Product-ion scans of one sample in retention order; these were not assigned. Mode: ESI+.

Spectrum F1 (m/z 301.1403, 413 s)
dominant (over 50%): [283.2551]
intermediate (10 to 50%): [209.2630 227.2610 228.2068 240.1877 241.1552 245.1324 255.1930 259.2308 265.2469]

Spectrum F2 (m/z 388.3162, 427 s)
dominant (over 50%): [371.1986]
intermediate (10 to 50%): [269.2032 285.2292 300.0619 328.6980 347.3186 356.3090]
minor (up to 10%): [239.1699 289.1498 370.0805]

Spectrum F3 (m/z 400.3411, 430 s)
dominant (over 50%): [341.2992]
intermediate (10 to 50%): [85.0352 239.2249]
minor (up to 10%): [299.1543]

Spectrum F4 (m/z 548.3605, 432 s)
dominant (over 50%): [529.3497]
intermediate (10 to 50%): [184.0172 530.2825]
minor (up to 10%): [185.0300]

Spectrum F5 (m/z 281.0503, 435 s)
dominant (over 50%): [263.2262]
intermediate (10 to 50%): [206.1468 207.2006 245.1931 264.2008]
minor (up to 10%): [149.0714 205.1155 246.2932 262.2611]

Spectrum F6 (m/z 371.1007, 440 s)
dominant (over 50%): [266.9989 285.0095 355.0699]
intermediate (10 to 50%): [281.0511]
minor (up to 10%): [149.0448 299.0618 339.0381]

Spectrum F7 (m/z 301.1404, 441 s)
dominant (over 50%): [301.1412]
minor (up to 10%): [245.0791]

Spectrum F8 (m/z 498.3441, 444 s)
dominant (over 50%): [479.3905]
intermediate (10 to 50%): [184.1400 480.2026]
minor (up to 10%): [185.0733]

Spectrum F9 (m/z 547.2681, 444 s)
dominant (over 50%): [184.0732]
intermediate (10 to 50%): [104.1067]
minor (up to 10%): [146.9817 185.0770 433.1487 528.3442 529.3511]

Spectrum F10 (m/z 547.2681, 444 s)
dominant (over 50%): [528.3445 529.3283]
intermediate (10 to 50%): [184.0482 487.2978 530.3402]
minor (up to 10%): [486.2140 488.3319]

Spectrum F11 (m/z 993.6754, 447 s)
dominant (over 50%): [104.1069 184.0735 496.3407 497.3436]
intermediate (10 to 50%): [185.0770 478.3300 479.3329 498.3454]
minor (up to 10%): [105.1102]

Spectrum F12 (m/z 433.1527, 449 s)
dominant (over 50%): [377.0212]
intermediate (10 to 50%): [215.1353 244.9524 279.0697 320.9907 335.1407]
minor (up to 10%): [223.0375 271.2042]

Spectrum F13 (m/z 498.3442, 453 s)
dominant (over 50%): [479.3252]
intermediate (10 to 50%): [184.0474 480.3047]
minor (up to 10%): [104.0697 185.0359]

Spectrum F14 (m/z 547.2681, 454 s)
dominant (over 50%): [104.1067 184.0732 487.2695]
intermediate (10 to 50%): [105.1099 293.1786 486.2678 488.2729]
minor (up to 10%): [146.9812 185.0757 341.2933]

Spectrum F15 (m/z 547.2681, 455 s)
dominant (over 50%): [487.2454 528.3697 529.3375]
intermediate (10 to 50%): [183.9998 293.1134 486.3603 488.2814 491.0822 530.4202]

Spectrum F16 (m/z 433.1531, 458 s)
dominant (over 50%): [377.0519]
intermediate (10 to 50%): [171.1078 244.9725 279.0462 320.9703 335.1307 398.3198 415.2209 416.3358]
minor (up to 10%): [223.0982]

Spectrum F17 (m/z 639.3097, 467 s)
dominant (over 50%): [583.2482]
intermediate (10 to 50%): [526.1835 527.1859 582.2455 639.3112]
minor (up to 10%): [393.0862 394.0894 395.0914]

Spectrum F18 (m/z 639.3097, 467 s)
dominant (over 50%): [582.3490]
intermediate (10 to 50%): [581.6494 583.1609]

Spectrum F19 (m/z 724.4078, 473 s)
dominant (over 50%): [638.3234]
intermediate (10 to 50%): [637.2838 706.5327 707.6562]
minor (up to 10%): [325.3705 639.3097 659.2679 660.2115 663.2527 695.9534]

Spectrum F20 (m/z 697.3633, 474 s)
dominant (over 50%): [637.2863 659.2640]
intermediate (10 to 50%): [369.1891 636.5120 638.3898 639.4344 660.3429 678.3878 679.4351 688.3581]

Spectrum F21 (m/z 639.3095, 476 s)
dominant (over 50%): [583.2480]
intermediate (10 to 50%): [526.1828 527.1859 582.2451 639.3112]
minor (up to 10%): [337.0229 393.0865 394.0892 395.0912]

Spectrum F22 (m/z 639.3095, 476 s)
dominant (over 50%): [582.3407 583.2286]
intermediate (10 to 50%): [581.3679]

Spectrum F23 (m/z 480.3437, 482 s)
dominant (over 50%): [480.3489]
intermediate (10 to 50%): [104.0954 240.0713 462.2767]
minor (up to 10%): [125.0386 180.9759 184.0597 339.2310 419.2815 421.2726]

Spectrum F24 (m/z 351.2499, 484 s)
dominant (over 50%): [171.1178 218.1385]
intermediate (10 to 50%): [172.1713 219.1420 333.2574]
minor (up to 10%): [115.0909 143.0698 144.0954]

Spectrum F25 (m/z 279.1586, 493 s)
dominant (over 50%): [120.0796 121.1087 225.0523 226.7880 227.8359 263.2707 265.9232]

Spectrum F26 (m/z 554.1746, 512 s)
dominant (over 50%): [371.0588]
intermediate (10 to 50%): [496.0019 519.1024 536.3207 536.9614]
minor (up to 10%): [469.2681 481.4192 491.2153 494.1162 535.4222]

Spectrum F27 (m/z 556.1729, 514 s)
dominant (over 50%): [371.0884 372.2153 373.1253 538.5071 539.3506]
intermediate (10 to 50%): [497.2901 520.3854 526.1424 537.4398 547.8243]

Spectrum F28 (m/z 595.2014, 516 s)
dominant (over 50%): [97.1001 104.1067 171.1013 184.0748 271.7339 279.2326 391.3594 461.1294 463.3721 564.0024]

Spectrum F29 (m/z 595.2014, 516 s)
dominant (over 50%): [577.4547]
intermediate (10 to 50%): [393.4124 535.1547 559.5391 576.4840]
minor (up to 10%): [405.3902 435.3236 463.3861 481.3696 579.0632]

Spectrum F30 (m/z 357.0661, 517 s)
dominant (over 50%): [267.9992 286.0097 357.0673]
intermediate (10 to 50%): [266.9989 268.9962 285.0095 287.0065]
minor (up to 10%): [340.0383 341.0345]

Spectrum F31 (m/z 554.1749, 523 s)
dominant (over 50%): [371.0556]
intermediate (10 to 50%): [519.2718 535.3406 536.4541 537.3568]
minor (up to 10%): [296.1943 469.1484 490.9515 495.1681]

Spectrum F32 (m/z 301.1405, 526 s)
dominant (over 50%): [301.1416]
minor (up to 10%): [245.0779]

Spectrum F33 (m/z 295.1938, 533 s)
dominant (over 50%): [263.2095 277.2224]
intermediate (10 to 50%): [259.1828 278.2033]
minor (up to 10%): [199.1723 211.1798 221.2201 235.0673 239.2413 260.2586]

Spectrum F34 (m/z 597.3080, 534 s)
dominant (over 50%): [579.4236]
intermediate (10 to 50%): [387.1400 403.3488 404.4062 497.3307 536.5244 543.3609 544.3122 578.4329 580.4232]

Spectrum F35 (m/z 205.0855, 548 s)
dominant (over 50%): [205.0870]
intermediate (10 to 50%): [183.9545]

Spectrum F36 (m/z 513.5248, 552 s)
dominant (over 50%): [146.9814 257.2670 367.3206 457.1903]
intermediate (10 to 50%): [133.0851 196.0990 256.2617 257.9945 258.2672 259.1738]

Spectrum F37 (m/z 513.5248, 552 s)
dominant (over 50%): [256.2922 257.2690 258.2496]
minor (up to 10%): [504.9668]

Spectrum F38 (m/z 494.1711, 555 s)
dominant (over 50%): [445.1552 475.4197 476.3173 477.1897]
intermediate (10 to 50%): [295.1881 325.3228]
minor (up to 10%): [309.2371 409.1927 421.2149 433.4432]

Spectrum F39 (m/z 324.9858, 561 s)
dominant (over 50%): [282.2766 306.2063 307.2806]
intermediate (10 to 50%): [279.2632 283.2074 289.2506 291.2444 293.0567 297.2342 308.2939]

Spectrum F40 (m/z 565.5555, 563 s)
dominant (over 50%): [282.2385 283.2545]
intermediate (10 to 50%): [284.2395]

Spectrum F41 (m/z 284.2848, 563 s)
dominant (over 50%): [248.2862 266.2583]

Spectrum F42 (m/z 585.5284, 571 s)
dominant (over 50%): [303.2488 303.7506]
intermediate (10 to 50%): [302.2556 302.7562 304.2517]
minor (up to 10%): [299.1409 301.7535 303.9167 444.2289 585.5346]

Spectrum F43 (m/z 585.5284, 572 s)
dominant (over 50%): [444.1795]
intermediate (10 to 50%): [443.2372 444.9629 567.2427]
minor (up to 10%): [304.2923 525.1176 568.3350]

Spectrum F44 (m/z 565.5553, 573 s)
dominant (over 50%): [282.2751 283.2531 284.2440]

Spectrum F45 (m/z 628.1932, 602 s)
dominant (over 50%): [371.1000]
intermediate (10 to 50%): [223.0442 355.0570 445.1717 593.1744 610.4458]
minor (up to 10%): [207.0709 389.1732 609.3661 611.4114]

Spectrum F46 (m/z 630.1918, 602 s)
dominant (over 50%): [373.1302 595.2120]
intermediate (10 to 50%): [223.0199 224.1149 225.0250 357.1313 371.1049 372.1613 446.9500 510.3775]

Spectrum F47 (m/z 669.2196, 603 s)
dominant (over 50%): [611.5289]
intermediate (10 to 50%): [280.3332 298.3330 354.3646 447.1093 583.7689 610.5063 633.1227 651.4729 652.3416]

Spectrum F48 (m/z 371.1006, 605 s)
dominant (over 50%): [266.9987 285.0094 355.0697]
intermediate (10 to 50%): [281.0508]
minor (up to 10%): [149.0446 299.0615 339.0387]

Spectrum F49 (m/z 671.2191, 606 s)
dominant (over 50%): [613.4371]
intermediate (10 to 50%): [355.3332 448.9983 523.2474 611.3015 612.7183 615.2664 653.0002 653.6852 654.4530]

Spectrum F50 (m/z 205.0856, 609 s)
dominant (over 50%): [164.9208 205.0875]
intermediate (10 to 50%): [192.9793]

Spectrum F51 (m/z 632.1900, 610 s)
dominant (over 50%): [373.1898 375.1935]
intermediate (10 to 50%): [209.1602 374.1317 439.0735 547.2958 550.0925 596.5527 609.9276 614.5540]

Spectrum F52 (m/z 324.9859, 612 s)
dominant (over 50%): [306.0972 307.1982]
intermediate (10 to 50%): [253.2294 267.2012 279.2614 280.1484 283.2599 289.1818 291.3077 293.2352]

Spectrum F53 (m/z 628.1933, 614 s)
dominant (over 50%): [371.1202 445.1146]
intermediate (10 to 50%): [223.1095 355.0314 389.1020 593.1862 610.9255]
minor (up to 10%): [225.0293 591.8726 611.5994]

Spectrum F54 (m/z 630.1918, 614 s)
dominant (over 50%): [223.1704 357.0932 373.1108 447.1213 595.1262]
intermediate (10 to 50%): [206.9283 544.9943 600.1808 612.1711 613.2862]

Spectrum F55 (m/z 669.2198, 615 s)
dominant (over 50%): [389.2985 584.0566 609.1750 610.7079 611.3975 613.3442 651.5341]
intermediate (10 to 50%): [624.9730 632.7711 660.5618]

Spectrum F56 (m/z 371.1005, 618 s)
dominant (over 50%): [266.9989 285.0094 355.0699]
intermediate (10 to 50%): [281.0508]
minor (up to 10%): [128.9534 149.0444 161.1327 310.3104 339.0359]

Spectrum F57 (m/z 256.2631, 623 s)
dominant (over 50%): [238.1845]
intermediate (10 to 50%): [81.0614 172.2018 196.0715 196.9385 210.1719 214.0734 214.9891 220.1068 239.2468]

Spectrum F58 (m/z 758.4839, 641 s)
dominant (over 50%): [184.0733 505.2327]
intermediate (10 to 50%): [128.9539 164.9205 219.1742 281.0511 341.0168 487.2177]
minor (up to 10%): [283.2632 355.0714]

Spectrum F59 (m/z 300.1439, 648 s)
dominant (over 50%): [282.2283 283.2949]
intermediate (10 to 50%): [194.1864 199.1156 214.9312 226.1860 240.1547 242.1427 245.3104 281.3322]

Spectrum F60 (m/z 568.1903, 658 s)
dominant (over 50%): [237.0790 281.0511 355.0698]
intermediate (10 to 50%): [149.0446 223.0635 266.9986 285.0096 299.0620 341.0180 415.0359]

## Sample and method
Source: Homo sapiens
This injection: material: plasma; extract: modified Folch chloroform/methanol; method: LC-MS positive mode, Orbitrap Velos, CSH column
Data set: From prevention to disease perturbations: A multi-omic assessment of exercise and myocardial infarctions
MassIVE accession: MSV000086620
